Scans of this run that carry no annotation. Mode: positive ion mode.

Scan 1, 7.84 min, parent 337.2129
**> 50 %** 59.0625 / 337.2175
**5–20 %** 254.1407 / 279.0936
**≤ 5 %** 235.1507

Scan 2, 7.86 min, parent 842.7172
**> 50 %** 184.0733 / 766.6549
**20–50 %** 604.6024 / 784.6612
**5–20 %** 59.0635 / 264.2682 / 586.5925 / 622.6133 / 839.9886

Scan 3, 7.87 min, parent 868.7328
**> 50 %** 868.7330
**20–50 %** 792.6706
**5–20 %** 630.6187 / 810.6820
**≤ 5 %** 59.0632 / 264.2687 / 600.6059 / 612.6076 / 648.6273 / 865.9542

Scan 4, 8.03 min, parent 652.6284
**> 50 %** 634.6246
**5–20 %** 264.2677 / 355.2836 / 379.2815 / 381.2998 / 407.3169 / 547.4718 / 575.5013 / 616.6063
**≤ 5 %** 59.0632 / 252.2726 / 263.2341 / 266.2872 / 267.2855 / 268.2940 / 282.2830 / 284.2926 / 285.2957 / 368.3726 / 370.3614 / 409.3333 / 594.5687 / 603.5659 / 604.5999 / 616.5732 / 633.6284 / 635.5506 / 635.6336

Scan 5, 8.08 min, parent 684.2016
**> 50 %** 684.1991
**20–50 %** 429.0876
**5–20 %** 221.0844 / 341.0156 / 355.0684
**≤ 5 %** 73.0471 / 147.0654 / 207.0298 / 207.0417 / 267.0069 / 281.0511 / 295.0955 / 400.9730 / 601.5795 / 667.4603 / 667.5040 / 667.5590 / 682.3499

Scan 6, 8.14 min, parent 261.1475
**> 50 %** 98.9746 / 159.0281 / 226.1935
**20–50 %** 139.9988 / 201.0510
**5–20 %** 88.1131 / 99.9785 / 159.0009 / 201.0671 / 244.1137

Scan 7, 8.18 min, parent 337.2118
**> 50 %** 59.0634
**20–50 %** 337.2117
**5–20 %** 254.1605 / 279.0897
**≤ 5 %** 59.0873 / 81.0707 / 211.1032 / 211.1545

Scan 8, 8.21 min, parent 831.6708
**> 50 %** 813.6908 / 831.6801
**20–50 %** 651.6375
**5–20 %** 184.0732 / 264.2669 / 265.2708 / 631.6243 / 632.6230 / 633.6274 / 649.6312 / 650.6338
**≤ 5 %** 185.0759 / 266.2732 / 619.6287 / 620.6222 / 621.6245 / 630.6168 / 634.6383 / 635.6424 / 648.6329 / 667.6504 / 668.6436 / 669.6511 / 811.6815 / 812.6881

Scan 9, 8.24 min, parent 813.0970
**> 50 %** 632.6279
**20–50 %** 264.2689 / 265.2706 / 631.6237 / 650.6436
**5–20 %** 184.0732 / 252.2712 / 266.2763 / 620.6223 / 630.6179 / 633.6282 / 634.6419 / 651.6420 / 794.6816
**≤ 5 %** 253.2723 / 282.2830 / 283.2820 / 386.3902 / 614.6259 / 648.6392 / 649.6195 / 649.6418 / 810.1378 / 810.7010

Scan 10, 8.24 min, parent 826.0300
**> 50 %** 807.6877
**20–50 %** 645.6417
**5–20 %** 262.2518 / 263.2578 / 627.6328 / 644.6324 / 663.6400 / 766.5890
**≤ 5 %** 184.0732 / 264.2616 / 264.2844 / 265.2690 / 281.2699 / 615.6296 / 627.6161 / 628.6367 / 645.6019 / 646.6276 / 646.6547 / 662.6144 / 664.6743 / 685.6422 / 806.7354 / 808.6998 / 815.6940

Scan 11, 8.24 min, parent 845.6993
**> 50 %** 810.6808 / 828.6935
**20–50 %** 630.6155 / 648.6287
**5–20 %** 264.2685
**≤ 5 %** 184.0728 / 252.2663 / 384.3836 / 618.6167 / 632.6381 / 660.5943 / 666.6365

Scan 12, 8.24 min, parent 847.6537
**> 50 %** 812.6884 / 830.6967 / 847.6652
**20–50 %** 662.6108
**5–20 %** 632.6227 / 650.6359 / 661.6109 / 789.6172
**≤ 5 %** 184.0739 / 264.2715 / 265.2684 / 354.4079 / 619.6244 / 620.6296 / 630.6221 / 631.6234 / 634.6437 / 648.6224 / 649.6230 / 649.6537 / 668.6287 / 668.6587 / 788.6224 / 789.6920 / 810.6954 / 811.6850 / 828.0189 / 829.6996

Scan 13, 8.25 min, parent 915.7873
**> 50 %** 857.6779 / 915.7913
**5–20 %** 184.0724 / 648.6348 / 810.6845 / 815.6992 / 828.6864 / 856.6539
**≤ 5 %** 88.1129 / 132.1355 / 185.0818 / 264.2782 / 556.3420 / 558.3571 / 616.3960 / 618.6407 / 630.6194 / 633.6382 / 666.6753 / 766.5737 / 796.5490 / 810.6207 / 810.7236 / 812.7056 / 853.6408 / 856.6823

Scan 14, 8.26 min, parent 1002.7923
**> 50 %** 175.1188 / 1002.8047
**5–20 %** 925.6063 / 925.6390 / 985.6536
**≤ 5 %** 116.0644 / 130.0991 / 157.1048 / 158.0918 / 340.3940 / 354.4061 / 354.4314 / 355.4114 / 572.2686 / 623.4772 / 627.3705 / 686.4075 / 816.6997 / 816.7404 / 828.6887 / 837.6443 / 838.6564 / 838.7051 / 865.5961 / 944.7424 / 984.6610 / 985.5891 / 985.7272

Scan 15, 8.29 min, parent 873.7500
**> 50 %** 815.6998
**20–50 %** 873.7520
**5–20 %** 184.0730 / 688.6280
**≤ 5 %** 687.6285 / 797.6959

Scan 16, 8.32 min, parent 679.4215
**> 50 %** 511.2398 / 679.4312
**20–50 %** 567.3060 / 623.3665
**5–20 %** 455.1802
**≤ 5 %** 305.0793 / 343.0599 / 355.4135 / 399.1131 / 621.6309 / 661.6639 / 662.4610

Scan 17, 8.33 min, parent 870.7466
**> 50 %** 794.6870
**20–50 %** 184.0730 / 632.6335 / 812.6974
**5–20 %** 59.0635 / 264.2682 / 614.6242 / 650.6424 / 867.9449

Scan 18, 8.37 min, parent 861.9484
**> 50 %** 354.4087
**20–50 %** 861.9437
**5–20 %** 676.6259
**≤ 5 %** 508.5433 / 662.6185 / 664.6512 / 803.6703 / 826.6996 / 844.6841 / 844.7234

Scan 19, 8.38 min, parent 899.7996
**> 50 %** 899.7937
**20–50 %** 794.6822 / 812.6951
**5–20 %** 632.6322 / 839.6946
**≤ 5 %** 86.0738 / 88.1130 / 184.0746 / 264.2692 / 354.4035 / 508.5244 / 508.5449 / 509.5520 / 598.5449 / 614.5946 / 614.6118 / 614.6354 / 616.6252 / 620.5146 / 650.6404 / 714.6271 / 714.6541 / 780.6129 / 780.6623 / 840.6138 / 840.7118 / 841.6733 / 841.7115

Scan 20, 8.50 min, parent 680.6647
**> 50 %** 663.4512
**20–50 %** 495.2673 / 551.3276 / 607.3898
**5–20 %** 383.3162 / 407.3125 / 575.5006 / 680.6634
**≤ 5 %** 263.2361 / 354.4108 / 381.2970 / 383.1380 / 409.3307 / 439.2047 / 662.6356

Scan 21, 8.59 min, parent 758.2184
**> 50 %** 758.2214
**5–20 %** 281.0503 / 341.0193 / 415.0398 / 503.1100 / 617.5870
**≤ 5 %** 147.0650 / 184.0708 / 207.0336 / 221.0822 / 295.1099 / 326.9613 / 339.2908 / 355.0719 / 355.0864 / 364.2573 / 367.3141 / 367.3282 / 368.4333 / 369.3454 / 390.2806 / 392.2932 / 420.3245 / 429.0800 / 429.0978 / 475.0045 / 480.5130 / 725.1671

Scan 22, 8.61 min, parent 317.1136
**> 50 %** 256.9588
**20–50 %** 257.1600 / 282.2480
**5–20 %** 88.1160

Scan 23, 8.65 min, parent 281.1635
**> 50 %** 149.0229 / 150.0261 / 151.0282
**20–50 %** 281.1633
**5–20 %** 206.0884 / 207.0913
**≤ 5 %** 93.0375 / 121.0286 / 122.0321 / 123.0333 / 202.0513 / 205.0873

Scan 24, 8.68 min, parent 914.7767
**> 50 %** 914.7726
**≤ 5 %** 59.0629 / 524.5699 / 529.3025 / 557.3320 / 658.6382 / 658.6656 / 697.5733 / 773.7275 / 809.6942 / 812.7213 / 827.5924 / 838.6843 / 838.7122 / 838.7371 / 838.7661 / 854.5566 / 854.5871 / 854.6143 / 854.6394 / 856.6747 / 856.7354 / 880.6439 / 897.6185

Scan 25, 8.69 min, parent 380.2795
**> 50 %** 102.1288
**5–20 %** 380.2848
**≤ 5 %** 60.0845 / 149.0208 / 149.0257 / 251.0605 / 279.0969 / 363.3167

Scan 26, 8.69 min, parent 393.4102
**> 50 %** 149.0238 / 150.0267 / 393.4087
**20–50 %** 151.0295
**5–20 %** 71.0886 / 167.0344 / 168.0380 / 169.0407 / 280.1649 / 281.1676 / 376.2635
**≤ 5 %** 57.0708 / 58.0768 / 72.0920 / 81.0732 / 95.0864 / 109.1051 / 113.1268 / 113.1377 / 114.1387 / 121.0320 / 122.0294 / 123.1156 / 206.0857 / 262.1466 / 279.1544 / 281.1526 / 302.1824

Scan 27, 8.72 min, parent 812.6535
**> 50 %** 812.6602
**20–50 %** 794.6849
**5–20 %** 264.2679 / 421.3650 / 423.3834 / 632.6313 / 671.6379
**≤ 5 %** 184.0705 / 207.9939 / 282.2805 / 292.2934 / 339.2854 / 341.3044 / 367.3228 / 390.2749 / 392.2937 / 393.3409 / 395.3516 / 474.3729 / 546.3725 / 605.5414 / 614.6236 / 627.5305 / 649.6157 / 650.6456 / 752.5422 / 753.6212 / 810.0344

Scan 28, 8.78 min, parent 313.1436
**> 50 %** 91.0553 / 149.0238 / 313.1473
**20–50 %** 205.0854
**5–20 %** 222.1247 / 239.0775 / 296.1956 / 296.2217
**≤ 5 %** 88.1172 / 110.0629 / 119.0823 / 121.0328 / 123.0791 / 163.1109 / 167.0633 / 184.0924 / 239.2416 / 257.2388 / 271.9359 / 295.1791 / 295.2161 / 295.2386 / 296.1220

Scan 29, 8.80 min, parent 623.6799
**> 50 %** 536.5764
**20–50 %** 623.6792
**5–20 %** 88.1131
**≤ 5 %** 284.2941

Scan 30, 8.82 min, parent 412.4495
**> 50 %** 412.4438
**5–20 %** 71.0881 / 132.1372 / 174.1869 / 258.2715 / 258.2803 / 324.3433 / 377.1947 / 395.3944
**≤ 5 %** 57.0697 / 59.0621 / 87.0391 / 216.2357 / 324.3102 / 324.3242 / 341.3579 / 342.3913 / 394.4139 / 395.3493

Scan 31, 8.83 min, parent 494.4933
**> 50 %** 406.4082 / 476.2297 / 477.4777
**20–50 %** 325.2218 / 424.4042
**5–20 %** 103.1324 / 116.0745 / 167.1014 / 167.9903 / 179.1467 / 282.3021 / 282.3148 / 293.1866 / 295.2335 / 309.2494 / 310.3343 / 310.3591 / 324.3586 / 380.4046 / 394.4574 / 423.4127 / 492.9396
**≤ 5 %** 55.0613 / 254.2922 / 338.3694 / 380.3867

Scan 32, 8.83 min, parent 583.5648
**> 50 %** 313.2759 / 565.5567
**20–50 %** 566.5769
**5–20 %** 285.2421 / 341.3180 / 538.5752 / 542.5864
**≤ 5 %** 57.0730 / 71.0882 / 95.0875 / 239.2326 / 277.2143 / 565.6152

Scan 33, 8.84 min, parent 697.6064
**> 50 %** 577.5521 / 582.5389 / 585.4518 / 599.4987 / 599.5203 / 680.4697
**20–50 %** 529.3777 / 577.5148 / 637.3235 / 641.5011 / 662.6100 / 679.7041
**5–20 %** 679.6710

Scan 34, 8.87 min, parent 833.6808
**> 50 %** 692.6537 / 833.6730
**5–20 %** 690.6440 / 691.6516
**≤ 5 %** 184.0741 / 648.5889 / 648.6173 / 650.5436 / 689.6176 / 689.6556

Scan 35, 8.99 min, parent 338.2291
**> 50 %** 59.0628
**20–50 %** 60.0833
**5–20 %** 60.0664 / 149.0209 / 256.2666 / 303.3087 / 321.3141
**≤ 5 %** 60.0584 / 69.0724 / 84.0857 / 88.1139 / 107.0894 / 114.0939 / 121.1020 / 123.1143 / 128.1025 / 153.0291 / 205.0865 / 255.1460 / 279.1049 / 279.1554 / 279.1813 / 282.2788 / 296.2008 / 320.1969 / 321.1320 / 321.2729 / 321.3328

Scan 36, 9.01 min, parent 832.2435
**> 50 %** 832.2366
**20–50 %** 355.0681 / 690.6455 / 691.6498
**5–20 %** 281.0522
**≤ 5 %** 184.0716 / 207.0343 / 221.0853 / 266.9938 / 295.1013 / 341.0138 / 369.3489 / 415.0382 / 429.0887 / 503.1090 / 577.1260 / 647.4581 / 647.5499 / 647.6021 / 649.5159 / 689.6476 / 745.4695 / 773.5145 / 774.5878 / 774.6286 / 815.2236 / 829.5532 / 829.9963

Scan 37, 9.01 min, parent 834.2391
**> 50 %** 834.2407
**5–20 %** 355.0745 / 357.0680 / 747.4887
**≤ 5 %** 184.0730 / 221.0824 / 223.0780 / 281.0503 / 341.0186 / 356.0709 / 415.0440 / 417.0407 / 430.0983 / 504.0994 / 505.1029 / 549.4929 / 579.1127 / 605.5526 / 692.6664 / 693.6527 / 776.6512 / 817.2109

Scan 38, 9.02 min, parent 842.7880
**> 50 %** 452.5191
**5–20 %** 184.0724 / 662.6788 / 680.6910
**≤ 5 %** 564.6339 / 657.5795 / 701.7000 / 784.5809 / 824.7138

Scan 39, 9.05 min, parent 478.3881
**> 50 %** 88.1132 / 478.3883

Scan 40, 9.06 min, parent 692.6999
**> 50 %** 413.2660 / 414.2681 / 577.5143 / 692.7003
**5–20 %** 301.1399 / 302.1448 / 413.4539 / 414.4584
**≤ 5 %** 59.0630 / 123.1149 / 155.0136 / 265.2508 / 338.3799 / 412.4460 / 605.6234 / 632.5187 / 634.6453 / 674.6801 / 675.4851 / 675.5060

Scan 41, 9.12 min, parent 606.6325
**> 50 %** 589.5903
**5–20 %** 548.5696 / 571.5755 / 571.5951 / 588.6413
**≤ 5 %** 59.0643 / 267.2637 / 361.3585 / 529.9186 / 546.4372 / 548.6037 / 564.6036 / 574.5880 / 588.6061 / 588.6716

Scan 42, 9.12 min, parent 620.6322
**> 50 %** 620.6412
**20–50 %** 602.6202
**5–20 %** 252.2681 / 562.5873 / 603.5930
**≤ 5 %** 59.0622 / 88.1153 / 149.0257 / 309.2338 / 312.9668 / 341.4061 / 342.3926 / 354.3737 / 412.4675 / 525.2235 / 525.2389 / 537.2609 / 555.2720 / 562.6150 / 564.5701 / 585.5696 / 585.6165 / 592.6266 / 592.6627 / 602.5585 / 603.4474

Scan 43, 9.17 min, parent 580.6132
**> 50 %** 301.1408 / 302.1434
**20–50 %** 580.6141
**5–20 %** 548.5754
**≤ 5 %** 59.0634 / 302.0894 / 517.4614 / 522.5662 / 534.5948 / 538.5460 / 562.5536 / 562.5990 / 562.6234 / 563.5534 / 563.5801

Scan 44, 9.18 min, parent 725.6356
**> 50 %** 725.6364
**20–50 %** 627.5343 / 665.4534 / 665.4878
**5–20 %** 59.0626 / 335.1228 / 413.2783 / 552.3402 / 608.4102 / 609.3844 / 609.4177 / 665.6461 / 682.4914 / 707.7278
**≤ 5 %** 120.9674 / 164.0028 / 335.1421 / 413.2567 / 496.2692 / 553.3387 / 605.5477 / 627.5825

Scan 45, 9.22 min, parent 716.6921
**> 50 %** 716.6943
**5–20 %** 59.0633
**≤ 5 %** 575.5106 / 601.5219 / 699.5079 / 699.5959

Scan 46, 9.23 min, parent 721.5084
**> 50 %** 721.5047
**5–20 %** 397.2769 / 580.5264 / 606.5562
**≤ 5 %** 59.0626 / 184.0763 / 347.2858 / 466.5388 / 564.6044 / 663.6555 / 704.5771 / 704.7269

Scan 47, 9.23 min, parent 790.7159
**> 50 %** 605.5494
**≤ 5 %** 184.0728 / 185.0750 / 352.2821 / 649.5086 / 675.6254 / 773.7194

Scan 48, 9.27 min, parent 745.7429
**> 50 %** 467.5374
**20–50 %** 466.5337
**5–20 %** 88.1132 / 354.4047 / 355.4175
**≤ 5 %** 604.5325 / 604.5563 / 630.5334 / 647.4998 / 680.6282 / 685.4484 / 727.6792 / 727.7230

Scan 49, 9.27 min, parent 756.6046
**> 50 %** 756.6050
**20–50 %** 696.5855
**5–20 %** 337.2406
**≤ 5 %** 339.2916 / 355.2735 / 360.3596 / 397.2907 / 398.2971 / 416.3181 / 478.5307 / 551.4863 / 576.5735 / 636.5422 / 697.4774 / 721.6361 / 738.6102 / 739.5953 / 739.6761

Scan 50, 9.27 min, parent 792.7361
**> 50 %** 792.7289
**5–20 %** 607.5574
**≤ 5 %** 133.9833 / 184.0760 / 337.2438 / 342.3162 / 466.5277 / 466.5629 / 605.5400 / 606.5236 / 606.5596 / 651.5200 / 651.5474 / 651.5724 / 680.6230 / 691.6401 / 696.5751 / 696.6210 / 697.6113 / 732.5524 / 732.6010 / 734.5559 / 756.5596 / 756.5912 / 756.6284 / 762.5201 / 774.7276 / 775.7003

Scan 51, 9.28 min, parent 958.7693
**> 50 %** 680.6181 / 958.7761
**20–50 %** 301.1410
**5–20 %** 663.4496 / 900.7413
**≤ 5 %** 184.0713 / 285.2413 / 523.4711 / 551.3290 / 607.3849 / 678.4485 / 680.4809 / 821.4700

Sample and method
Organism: Mus musculus
Treatment: control diet
Strain: C57BL/6
Time: 24 weeks of age
Material: dorsal root ganglia
Data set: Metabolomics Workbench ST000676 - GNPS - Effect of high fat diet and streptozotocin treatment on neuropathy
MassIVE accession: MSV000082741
